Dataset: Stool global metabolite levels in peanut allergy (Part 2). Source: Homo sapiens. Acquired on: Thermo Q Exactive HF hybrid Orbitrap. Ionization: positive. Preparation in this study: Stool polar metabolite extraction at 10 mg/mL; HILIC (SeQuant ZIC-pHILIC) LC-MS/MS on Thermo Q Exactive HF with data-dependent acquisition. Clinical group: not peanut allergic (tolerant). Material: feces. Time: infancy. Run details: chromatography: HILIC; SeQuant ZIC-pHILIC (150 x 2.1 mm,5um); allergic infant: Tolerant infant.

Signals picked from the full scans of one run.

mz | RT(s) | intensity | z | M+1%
229.144 | 217 | 1.5e5 | - | -
372.162 | 217 | 1.3e5 | - | -
216.106 | 217 | 1.3e5 | - | -
213.123 | 219 | 5.4e5 | - | -
239.139 | 219 | 4.5e5 | - | -
152.071 | 219 | 3.1e5 | - | -
184.097 | 219 | 3.0e5 | - | -
197.092 | 219 | 2.6e5 | - | -
237.124 | 219 | 1.7e5 | - | -
158.118 | 219 | 1.7e5 | - | -
241.071 | 219 | 1.6e5 | - | -
511.287 | 219 | 1.6e5 | - | -
442.315 | 219 | 1.6e5 | - | -
338.178 | 219 | 1.6e5 | - | -
272.143 | 219 | 1.5e5 | - | -
511.281 | 219 | 1.5e5 | - | -
309.159 | 219 | 1.4e5 | - | -
354.147 | 219 | 1.4e5 | - | -
617.313 | 219 | 1.3e5 | - | -
286.123 | 221 | 4.7e5 | - | -
173.075 | 221 | 4.7e5 | - | -
198.059 | 221 | 3.9e5 | - | -
144.066 | 221 | 3.6e5 | - | -
192.160 | 221 | 3.1e5 | - | -
261.144 | 221 | 2.6e5 | - | -
182.082 | 221 | 2.5e5 | - | -
227.139 | 221 | 2.5e5 | - | -
144.102 | 221 | 2.2e5 | - | -
523.246 | 221 | 1.9e5 | - | -
425.242 | 221 | 1.8e5 | - | -
204.123 | 221 | 1.7e5 | - | -
380.134 | 221 | 1.2e5 | - | -
522.247 | 222 | 5.9e5 | 1 | 35
258.149 | 222 | 5.9e5 | 1 | 18
232.174 | 222 | 2.9e5 | - | -
116.071 | 222 | 2.6e5 | - | -
237.123 | 222 | 2.1e5 | - | -
261.146 | 222 | 2.1e5 | - | -
302.101 | 222 | 1.9e5 | - | -
425.237 | 222 | 1.9e5 | - | -
